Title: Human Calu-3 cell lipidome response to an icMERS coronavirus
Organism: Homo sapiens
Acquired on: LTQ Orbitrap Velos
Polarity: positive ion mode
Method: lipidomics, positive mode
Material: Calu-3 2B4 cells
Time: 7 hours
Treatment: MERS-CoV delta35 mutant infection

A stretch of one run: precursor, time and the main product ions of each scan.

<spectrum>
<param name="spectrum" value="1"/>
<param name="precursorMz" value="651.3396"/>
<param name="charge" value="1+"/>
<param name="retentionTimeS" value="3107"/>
<mz>181.1911 277.2733 295.2975 322.0634 341.3660 633.0283 634.2930</mz>
<intensity>22 129 879 483 64 85 1000</intensity>
</spectrum>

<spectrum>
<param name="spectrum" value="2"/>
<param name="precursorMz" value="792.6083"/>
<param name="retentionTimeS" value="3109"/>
<mz>183.9575 607.7279 609.5961 651.5961 732.7515 733.5779 734.6236 774.6966</mz>
<intensity>95 64 37 127 27 350 1000 42</intensity>
</spectrum>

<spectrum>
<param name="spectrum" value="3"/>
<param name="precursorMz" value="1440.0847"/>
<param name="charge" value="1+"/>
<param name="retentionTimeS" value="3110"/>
<mz>706.6863 707.6555 708.6234 720.6625 721.6555 722.6366 732.6738 733.6466 734.6355 746.6630 747.6615 748.6833 889.6932 890.6947 915.7112 916.7097 1380.1208 1381.1323</mz>
<intensity>826 884 165 105 133 28 870 1000 221 113 156 32 44 60 41 61 79 32</intensity>
</spectrum>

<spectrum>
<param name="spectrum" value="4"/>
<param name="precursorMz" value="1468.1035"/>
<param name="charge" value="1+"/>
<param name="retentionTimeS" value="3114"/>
<mz>98.9839 124.9998 184.0732 185.0769 186.0776 734.5615</mz>
<intensity>20 66 1000 227 125 20</intensity>
</spectrum>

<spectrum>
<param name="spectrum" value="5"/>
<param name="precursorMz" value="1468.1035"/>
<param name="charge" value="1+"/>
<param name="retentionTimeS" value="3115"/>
<mz>732.7097 733.6879 734.6710 735.6581 736.6593 746.7038 747.6895 748.6661 749.6647 750.6473 916.7639 917.7157 918.7285 919.6693 1409.1605</mz>
<intensity>279 736 1000 701 239 31 116 147 101 46 32 66 65 21 72</intensity>
</spectrum>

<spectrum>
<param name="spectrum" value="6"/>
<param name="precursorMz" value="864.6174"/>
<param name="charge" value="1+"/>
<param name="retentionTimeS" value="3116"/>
<mz>522.6324 540.6236 653.7567 665.7695 679.7017 702.0701 702.8004 763.6036 766.7196 806.0084 806.7070 846.6506</mz>
<intensity>105 983 293 34 520 39 109 54 21 35 1000 67</intensity>
</spectrum>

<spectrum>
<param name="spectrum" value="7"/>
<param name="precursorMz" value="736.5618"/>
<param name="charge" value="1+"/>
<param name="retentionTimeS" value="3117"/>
<mz>124.9998 184.0731 185.0769 186.0775 187.0809</mz>
<intensity>21 1000 361 384 95</intensity>
</spectrum>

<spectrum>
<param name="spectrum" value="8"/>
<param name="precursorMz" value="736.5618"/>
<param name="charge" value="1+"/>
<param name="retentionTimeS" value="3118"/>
<mz>183.9751 184.9592 185.9812 186.9616 187.9867 677.5582</mz>
<intensity>1000 453 415 98 25 50</intensity>
</spectrum>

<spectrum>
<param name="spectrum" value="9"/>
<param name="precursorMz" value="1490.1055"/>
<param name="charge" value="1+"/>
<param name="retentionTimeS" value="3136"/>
<mz>732.6434 746.6474 758.6342 759.2845 772.6708 915.6508 941.6836 1431.0878</mz>
<intensity>882 125 1000 27 149 56 55 55</intensity>
</spectrum>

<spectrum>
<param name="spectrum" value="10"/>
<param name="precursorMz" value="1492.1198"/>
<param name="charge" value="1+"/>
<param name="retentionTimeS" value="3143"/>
<mz>98.9839 124.9997 184.0732 185.0768 186.0777</mz>
<intensity>40 123 1000 124 29</intensity>
</spectrum>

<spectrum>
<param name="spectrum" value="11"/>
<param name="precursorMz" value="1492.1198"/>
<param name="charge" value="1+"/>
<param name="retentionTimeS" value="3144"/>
<mz>732.6946 733.6801 734.6663 746.6879 747.6988 748.7661 758.7198 759.6873 760.6594 772.6755 773.6970 774.6978 915.7806 916.7659 917.7174 942.7610 943.7378 1433.1555</mz>
<intensity>662 877 453 100 129 68 645 1000 612 73 151 80 37 54 38 54 44 100</intensity>
</spectrum>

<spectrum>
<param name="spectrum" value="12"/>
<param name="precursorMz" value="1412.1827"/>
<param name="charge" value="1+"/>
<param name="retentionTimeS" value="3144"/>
<mz>705.7036 706.6763 707.6481 719.6376 720.6940 888.7332 889.7363 890.7026</mz>
<intensity>724 1000 309 27 57 315 649 278</intensity>
</spectrum>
